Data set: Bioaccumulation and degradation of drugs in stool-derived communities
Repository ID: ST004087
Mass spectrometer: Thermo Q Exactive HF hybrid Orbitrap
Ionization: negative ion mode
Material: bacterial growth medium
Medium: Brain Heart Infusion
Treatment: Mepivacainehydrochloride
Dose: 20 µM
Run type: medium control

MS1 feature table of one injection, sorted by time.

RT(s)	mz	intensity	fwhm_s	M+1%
162	389.204	2.3e5	5	-
162	206.066	2.3e5	3	-
162	246.111	2.2e5	7	-
162	402.200	2.0e5	3	-
162	99.925	2.0e5	7	-
162	229.937	1.8e5	5	-
162	300.084	1.8e5	3	-
162	513.268	1.7e5	5	-
162	644.327	1.5e5	2	-
163	170.990	1.4e6	2	-
163	256.130	1.3e6	2	-
163	309.109	1.2e6	2	-
163	182.057	9.3e5	2	-
163	171.077	9.3e5	2	-
163	259.091	8.3e5	2	-
163	68.995	7.6e5	21	-
163	476.153	6.8e5	4	-
163	379.172	6.3e5	5	20
163	331.162	5.8e5	5	-
163	349.162	3.9e5	10	-
163	663.300	3.8e5	2	-
163	119.047	3.6e5	2	-
163	266.078	3.1e5	2	-
163	260.114	2.3e5	2	-
163	313.152	2.3e5	2	-
163	201.099	2.2e5	2	-
163	217.976	2.0e5	2	-
163	244.046	2.0e5	2	-
163	117.690	1.7e5	2	-
163	180.066	1.7e5	5	-
163	415.147	1.6e5	3	-
163	273.073	1.6e5	2	-
163	302.559	1.5e5	3	-
163	112.039	1.4e5	4	-
163	544.226	1.4e5	2	-
163	369.043	1.3e6	2	12
163	628.311	1.2e6	2	30
163	295.094	1.1e6	2	10
163	294.110	3.0e5	2	-
163	372.105	2.9e5	2	-
163	542.163	2.6e5	2	-
163	275.125	2.4e5	6	-
163	335.146	2.3e5	3	-
163	165.075	2.2e5	9	-
163	380.146	2.1e5	3	-
163	472.241	2.0e5	2	-
163	357.178	1.9e5	3	-
163	408.142	1.8e5	3	-
163	144.030	1.4e5	2	-
163	288.120	8.4e5	3	-
163	811.422	8.3e5	3	-
163	607.214	4.0e5	2	-
163	366.131	3.7e5	2	-
163	263.107	3.3e5	2	-
163	459.210	2.5e5	4	-
163	383.168	2.3e5	2	-
163	407.215	2.1e5	2	-
163	420.199	1.8e5	4	-
163	378.134	1.7e5	3	-
163	460.169	1.7e5	3	-
163	448.242	1.5e5	2	-
164	489.203	9.1e5	3	30
164	163.024	6.2e5	3	-
164	385.137	5.7e5	3	-
164	866.391	3.7e5	2	-
164	456.210	3.0e5	3	-
164	569.294	2.9e5	2	-
164	660.312	2.5e5	3	-
164	470.189	2.0e5	2	-
164	557.222	1.7e5	2	-
164	422.178	4.6e5	2	-
164	188.056	4.1e5	3	-
164	336.121	3.9e5	2	-
164	330.094	3.1e5	2	-
164	514.252	3.0e5	2	-
164	358.124	2.2e5	2	-
164	494.200	1.6e5	3	-
164	355.163	1.6e5	2	-
164	165.002	1.5e5	2	-
165	543.279	1.3e6	2	28
165	317.098	6.5e5	3	-
165	371.121	5.1e5	3	-
165	374.118	4.5e5	2	-
165	241.130	4.4e5	2	-
165	296.102	3.2e5	2	-
165	476.215	2.9e5	2	32
165	410.106	2.7e5	2	-
165	478.191	2.6e5	3	-
165	386.058	2.3e5	2	-
165	352.064	2.1e5	2	-
165	213.088	1.7e5	3	-
165	323.121	1.7e5	2	-
165	295.006	1.6e5	2	-
165	360.051	1.4e5	2	-
165	262.087	1.4e5	2	-
165	413.070	1.1e6	2	17
165	308.125	7.4e5	2	12
165	560.258	5.3e5	2	-
165	357.251	4.4e5	3	22
165	359.194	2.7e5	10	-
165	216.099	2.5e5	4	-
165	541.263	2.5e5	3	-
165	361.173	2.4e5	6	-
165	351.141	2.3e5	3	-
165	566.752	2.1e5	2	-
165	197.012	2.1e5	2	-
165	314.136	2.0e5	2	-
165	261.099	1.9e5	2	-
165	355.235	1.7e5	3	-
165	422.070	1.4e5	2	-
166	210.088	1.3e6	2	-
166	209.066	1.1e6	3	-
166	685.319	6.9e5	3	81
166	746.357	5.6e5	3	41
166	341.109	5.4e5	2	-
166	420.235	2.5e5	3	-
166	455.102	2.4e5	2	-
166	657.322	2.4e5	3	-
166	324.120	2.2e5	3	-
166	343.235	2.2e5	2	-
166	191.003	2.2e5	6	-
166	252.018	1.6e5	3	-
166	210.991	1.4e6	2	-
166	284.136	1.1e6	2	14
166	270.121	5.1e5	2	-
166	506.274	4.5e5	2	22
166	444.210	3.8e5	3	22
166	430.194	3.6e5	3	27
166	366.215	2.3e5	2	-
166	716.348	2.2e5	2	-
166	307.115	2.2e5	3	-
166	645.311	2.1e5	3	-
166	325.017	1.8e5	2	-
166	583.201	1.6e5	2	-
166	166.034	4.5e5	3	-
166	251.079	4.3e5	3	-
166	452.178	1.9e5	3	-
166	473.153	1.5e5	2	-
167	229.083	1.1e6	2	13
167	224.023	7.6e5	2	-
167	500.236	4.3e5	3	14
167	572.115	3.8e5	2	-
167	691.235	3.5e5	2	-
167	385.257	3.0e5	2	-
167	224.077	2.6e5	3	-
167	216.110	2.4e5	2	-
167	278.088	2.2e5	2	-
167	294.110	1.5e5	2	-
167	459.171	1.4e5	2	-
167	504.148	1.0e6	4	23
167	387.189	8.6e5	3	-
167	428.215	5.7e5	2	-
167	338.184	5.1e5	3	-
167	320.173	5.1e5	2	-
167	263.071	3.9e5	3	-
167	402.164	2.6e5	2	-
167	406.183	2.1e5	4	-
167	264.109	1.8e5	4	-
167	343.162	1.7e5	5	-
167	421.246	1.7e5	2	-
167	75.525	1.5e5	2	-
167	261.109	1.3e5	3	-
167	75.526	1.3e5	2	-
168	373.173	1.3e6	5	14
168	517.215	1.2e6	2	22
168	188.104	6.4e5	2	-
168	287.136	4.7e5	2	-
168	513.232	4.3e5	2	-
168	353.183	3.8e5	2	-
168	407.168	3.6e5	7	30
168	549.088	3.5e5	2	-
168	362.143	3.3e5	1	-
168	369.044	3.2e5	2	-
168	315.168	3.2e5	2	-
168	284.099	3.2e5	2	-
168	327.168	2.4e5	2	-
168	216.051	2.3e5	6	-
168	435.236	2.2e5	2	-
168	571.274	2.0e5	2	-
168	339.087	2.0e5	2	-
168	546.242	1.9e5	2	-
168	474.221	1.9e5	6	-
168	444.174	1.9e5	2	-
168	101.071	1.8e5	2	-
168	379.136	1.6e5	2	-
168	273.120	1.3e5	3	-
168	292.167	1.5e6	2	-
168	499.253	1.3e6	2	-
168	74.024	1.3e6	2	-
168	253.131	1.2e6	2	-
168	392.114	1.0e6	2	12
168	290.136	9.8e5	2	-
168	304.151	8.4e5	2	-
168	72.008	7.2e5	2	-
168	431.178	6.1e5	4	-
168	429.199	6.0e5	2	-
168	180.981	5.0e5	3	-
168	295.094	4.0e5	2	-
168	447.210	3.7e5	3	-
168	180.077	2.6e5	2	-
